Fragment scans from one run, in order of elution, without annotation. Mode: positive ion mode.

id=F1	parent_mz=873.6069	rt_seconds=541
Peak: 873.6069 / 100
Peak: 871.2043 / 11
Peak: 871.6440 / 3
Peak: 871.5905 / 3
Peak: 186.1003 / 2
Peak: 175.1095 / 2
Peak: 870.5858 / 2
Peak: 117.0622 / 2
Peak: 167.0328 / 2
Peak: 157.0816 / 2
Peak: 563.3778 / 2
Peak: 683.0108 / 2
Peak: 215.1263 / 2
Peak: 871.0854 / 1
Peak: 679.4648 / 1
Peak: 239.0796 / 1
Peak: 233.1577 / 1
Peak: 99.0484 / 1
Peak: 608.9892 / 1
Peak: 447.2894 / 1
Peak: 505.3337 / 1
Peak: 795.5406 / 1
Peak: 872.0841 / 1
Peak: 594.9351 / 1
Peak: 869.6075 / 1
Peak: 149.0187 / 1
Peak: 299.0484 / 1
Peak: 737.5017 / 1

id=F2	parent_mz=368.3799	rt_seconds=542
Peak: 368.3799 / 100
Peak: 312.3146 / 20
Peak: 130.1315 / 15
Peak: 256.2483 / 7
Peak: 313.3180 / 4
Peak: 131.1352 / 2
Peak: 257.2515 / 1

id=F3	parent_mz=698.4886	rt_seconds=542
Peak: 698.4879 / 100
Peak: 355.0597 / 3
Peak: 173.1313 / 2
Peak: 371.0896 / 1
Peak: 299.0489 / 1
Peak: 115.0820 / 1
Peak: 359.0198 / 1
Peak: 429.0835 / 1
Peak: 223.0464 / 1
Peak: 356.0599 / 1
Peak: 297.0685 / 1
Peak: 445.1142 / 1
Peak: 214.1358 / 1
Peak: 696.5147 / 1
Peak: 696.4700 / 1
Peak: 695.5071 / 1
Peak: 341.0087 / 1

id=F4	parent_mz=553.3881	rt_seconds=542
Peak: 313.1690 / 100
Peak: 553.3870 / 47
Peak: 264.2541 / 31
Peak: 346.2316 / 19
Peak: 314.1716 / 15
Peak: 550.6281 / 11
Peak: 223.0476 / 7
Peak: 315.1668 / 7
Peak: 263.1841 / 6
Peak: 347.2310 / 5
Peak: 551.6350 / 5
Peak: 282.2664 / 4

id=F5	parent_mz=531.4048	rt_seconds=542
Peak: 104.9697 / 100
Peak: 529.4585 / 45
Peak: 529.4128 / 21
Peak: 237.0627 / 16
Peak: 345.2003 / 14
Peak: 85.0655 / 12
Peak: 97.0697 / 12
Peak: 191.0833 / 11
Peak: 265.0497 / 10
Peak: 158.9882 / 10
Peak: 176.9982 / 9
Peak: 105.9730 / 9
Peak: 528.3860 / 8
Peak: 264.2514 / 8
Peak: 391.1945 / 7
Peak: 291.1843 / 6
Peak: 209.0928 / 6
Peak: 273.1842 / 6
Peak: 253.0884 / 6
Peak: 262.2406 / 6
Peak: 528.4312 / 5
Peak: 111.0864 / 5
Peak: 189.0673 / 5
Peak: 205.0990 / 5
Peak: 137.0708 / 4
Peak: 114.9902 / 4
Peak: 346.1999 / 4
Peak: 156.1176 / 4

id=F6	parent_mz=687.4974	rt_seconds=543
Peak: 173.1310 / 100
Peak: 355.0600 / 60
Peak: 115.0823 / 35
Peak: 223.0455 / 29
Peak: 371.0942 / 27
Peak: 231.1780 / 25
Peak: 299.0511 / 24
Peak: 357.0597 / 20
Peak: 616.3970 / 20
Peak: 685.5327 / 19
Peak: 356.0605 / 19
Peak: 207.0800 / 18
Peak: 429.0824 / 17
Peak: 684.4661 / 16
Peak: 117.0613 / 15
Peak: 429.2747 / 13
Peak: 359.0185 / 13
Peak: 371.2331 / 12
Peak: 174.1346 / 11
Peak: 684.5447 / 11
Peak: 214.1359 / 11
Peak: 687.4875 / 11
Peak: 177.0649 / 11
Peak: 360.0193 / 10
Peak: 430.0833 / 10
Peak: 617.3976 / 10
Peak: 147.0414 / 10
Peak: 683.9609 / 10

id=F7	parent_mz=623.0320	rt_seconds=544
Peak: 623.0309 / 100
Peak: 540.0035 / 80
Peak: 477.9863 / 29
Peak: 558.0135 / 26
Peak: 475.9876 / 17
Peak: 393.9621 / 15
Peak: 455.9811 / 15
Peak: 413.9696 / 12
Peak: 541.0049 / 9
Peak: 351.9506 / 9
Peak: 415.9680 / 8
Peak: 331.9414 / 8
Peak: 457.9783 / 6
Peak: 289.9301 / 5
Peak: 621.4163 / 5
Peak: 353.9451 / 4
Peak: 373.9543 / 4

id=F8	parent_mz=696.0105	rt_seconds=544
Peak: 693.1379 / 100
Peak: 694.1379 / 57
Peak: 692.1407 / 10
Peak: 173.1297 / 7
Peak: 649.4014 / 5

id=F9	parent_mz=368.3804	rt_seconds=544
Peak: 368.3805 / 100
Peak: 312.3146 / 12
Peak: 130.1315 / 11
Peak: 284.9976 / 6
Peak: 256.2465 / 6
Peak: 299.0504 / 2
Peak: 266.9870 / 2
Peak: 257.2523 / 1
Peak: 313.3254 / 1
Peak: 225.0239 / 1
Peak: 60.0419 / 1
Peak: 85.0713 / 1
Peak: 131.1350 / 1
Peak: 93.0376 / 1
Peak: 268.9616 / 1

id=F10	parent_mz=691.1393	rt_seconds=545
Peak: 691.1387 / 100
Peak: 357.0587 / 7
Peak: 223.0452 / 6
Peak: 299.0493 / 5
Peak: 301.0471 / 5
Peak: 355.0604 / 5
Peak: 356.0606 / 4
Peak: 300.0501 / 3
Peak: 225.0300 / 3
Peak: 358.0577 / 2
Peak: 281.0360 / 2
Peak: 224.0473 / 2
Peak: 283.0354 / 2
Peak: 431.0814 / 2
Peak: 227.0228 / 1
Peak: 689.5079 / 1
Peak: 689.1773 / 1
Peak: 284.9970 / 1
Peak: 226.0271 / 1
Peak: 373.0890 / 1
Peak: 282.0379 / 1
Peak: 361.0150 / 1
Peak: 359.0201 / 1
Peak: 286.9949 / 1
Peak: 302.0477 / 1
Peak: 173.1304 / 1
Peak: 430.0847 / 1
Peak: 297.0699 / 1

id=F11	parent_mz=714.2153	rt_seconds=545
Peak: 355.0604 / 100
Peak: 356.0593 / 41
Peak: 299.0481 / 35
Peak: 711.5392 / 34
Peak: 371.0928 / 28
Peak: 237.0624 / 27
Peak: 223.0465 / 26
Peak: 359.0183 / 22
Peak: 711.1660 / 21
Peak: 429.0826 / 20
Peak: 357.0605 / 19
Peak: 712.5546 / 18
Peak: 284.9942 / 14
Peak: 297.0709 / 13
Peak: 430.0829 / 13
Peak: 281.0375 / 13
Peak: 360.0185 / 10
Peak: 225.0278 / 10
Peak: 712.1685 / 9
Peak: 373.0859 / 9
Peak: 300.0527 / 9
Peak: 301.0493 / 8
Peak: 341.0089 / 8
Peak: 712.4734 / 7
Peak: 167.0321 / 6
Peak: 226.0232 / 6
Peak: 239.0781 / 6
Peak: 358.0552 / 6

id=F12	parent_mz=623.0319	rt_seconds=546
Peak: 623.0326 / 100
Peak: 540.0035 / 82
Peak: 477.9864 / 31
Peak: 558.0154 / 27
Peak: 475.9878 / 17
Peak: 455.9820 / 17
Peak: 393.9641 / 16
Peak: 331.9434 / 10
Peak: 415.9651 / 10
Peak: 413.9708 / 10
Peak: 541.0035 / 10
Peak: 351.9500 / 6
Peak: 289.9299 / 6
Peak: 457.9782 / 6
Peak: 329.9476 / 4
Peak: 478.9813 / 4
Peak: 125.9628 / 4
Peak: 290.9147 / 4
Peak: 353.9482 / 4

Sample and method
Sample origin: Cyanobacteria
Mass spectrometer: maXis
Preparation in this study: Extracts and SPE fractions; UltiMate 3000 UPLC, Kinetex 1.7 um C18 column (50x2.1 mm), maXis Impact HD Q-TOF with ESI, Bruker.
Method: C18 reversed phase, ESI, maXis Q-TOF
Project: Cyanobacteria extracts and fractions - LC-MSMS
